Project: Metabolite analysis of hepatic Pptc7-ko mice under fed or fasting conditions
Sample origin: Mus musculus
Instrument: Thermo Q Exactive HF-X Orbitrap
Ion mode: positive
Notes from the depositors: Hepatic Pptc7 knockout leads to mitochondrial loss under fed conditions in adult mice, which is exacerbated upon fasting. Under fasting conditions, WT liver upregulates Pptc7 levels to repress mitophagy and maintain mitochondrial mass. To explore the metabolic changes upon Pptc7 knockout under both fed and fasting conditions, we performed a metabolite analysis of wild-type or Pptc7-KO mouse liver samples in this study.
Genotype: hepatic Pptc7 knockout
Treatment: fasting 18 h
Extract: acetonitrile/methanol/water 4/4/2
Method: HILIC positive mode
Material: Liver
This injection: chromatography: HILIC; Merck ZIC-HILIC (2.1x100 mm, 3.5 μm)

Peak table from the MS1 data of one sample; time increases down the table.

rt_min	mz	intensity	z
2.27	437.1926	2.9e6	-
2.27	399.3075	2.9e5	-
2.31	74.0969	9.3e5	-
2.31	111.5193	5.5e5	-
2.32	438.1960	7.3e5	-
2.32	494.5652	5.3e5	-
2.32	272.2943	4.9e5	-
2.33	269.1815	3.3e5	-
2.34	332.3153	5.5e5	1
2.34	121.0720	3.9e5	-
2.35	139.0421	1.5e6	-
2.35	522.5964	3.3e5	-
2.35	489.3177	2.9e5	-
2.36	686.4377	2.1e6	1
2.37	107.9670	1.3e6	-
2.37	268.3875	7.1e5	-
2.37	267.8161	6.1e5	-
2.37	374.3623	5.7e5	1
2.42	726.4609	6.3e5	-
2.43	161.0918	2.2e6	1
2.43	304.2840	1.9e6	1
2.43	370.2943	1.6e6	1
2.43	107.9670	1.4e6	-
2.43	144.0653	9.5e5	-
2.43	365.1773	5.9e5	-
2.43	122.0713	2.9e5	-
2.44	81.0452	1.5e6	-
2.44	99.0556	1.2e6	-
2.44	98.0716	1.1e6	-
2.44	257.0987	6.0e5	-
2.44	684.3127	3.5e5	-
2.46	139.0421	1.9e6	1
2.47	244.2630	1.5e6	1
2.47	222.1518	4.0e5	-
2.48	269.1008	3.1e6	-
2.48	123.0553	1.5e6	-
2.48	266.0880	8.8e5	-
2.48	805.3766	7.0e5	-
2.48	269.1815	4.2e5	-
2.48	267.0321	4.1e5	-
2.48	160.0966	3.1e5	-
2.49	682.3070	3.0e6	-
2.49	309.1301	7.1e5	-
2.49	803.3607	3.4e5	-
2.50	290.0857	3.2e5	-
2.51	139.9144	2.0e6	-
2.51	123.9407	1.9e6	-
2.51	224.8919	5.0e5	-
2.52	104.1072	1.3e6	1
2.52	74.0970	9.8e5	-
2.52	271.1115	2.9e5	-
2.54	346.3308	2.3e6	1
2.54	932.5553	1.3e6	-
2.54	683.3103	1.2e6	-
2.54	98.0716	1.1e6	-
2.54	560.2619	7.5e5	-
2.54	438.3779	3.9e5	-
2.54	277.9211	3.2e5	-
2.54	481.2804	3.1e5	-
2.54	806.3788	3.0e5	-
2.55	286.3097	6.8e5	-
2.55	498.2873	4.2e5	-
2.55	299.2688	3.8e5	-
2.55	190.0195	2.9e5	-
2.56	104.9925	3.2e6	-
2.56	273.9764	3.8e5	-
2.58	166.0972	4.6e5	-
2.59	480.2770	9.1e5	-
2.59	936.7180	4.9e5	1
2.59	274.5674	3.2e5	-
2.61	120.9663	1.0e6	-
2.61	81.0452	1.2e6	-
2.63	273.2531	4.5e5	-
2.66	170.1172	3.0e5	-
2.67	123.0553	2.3e6	-
2.70	356.3515	2.0e6	1
2.70	798.5065	1.2e6	1
2.70	709.5137	3.5e5	-
2.71	107.9670	2.0e6	-
2.71	268.1803	9.5e5	1
2.71	550.2653	3.4e5	1
2.71	260.2577	3.1e5	-
2.72	104.1072	1.4e6	-
2.74	358.3673	8.6e5	1
2.74	293.1901	3.0e5	-
2.78	694.4945	4.3e5	-
2.79	189.0730	1.0e6	-
2.80	163.1227	5.3e5	-
2.80	515.2858	3.7e5	-
2.81	460.2685	2.8e5	-
2.82	708.5106	7.2e5	-
2.82	148.9819	4.3e5	-
2.84	161.0918	4.1e5	-
2.85	331.3393	1.1e6	1
2.90	128.1069	9.3e5	-
2.93	536.2644	1.4e6	1
2.93	514.2825	1.2e6	-
2.93	496.2718	7.5e5	1
2.93	558.2463	6.9e5	1
2.93	531.3090	6.3e5	-
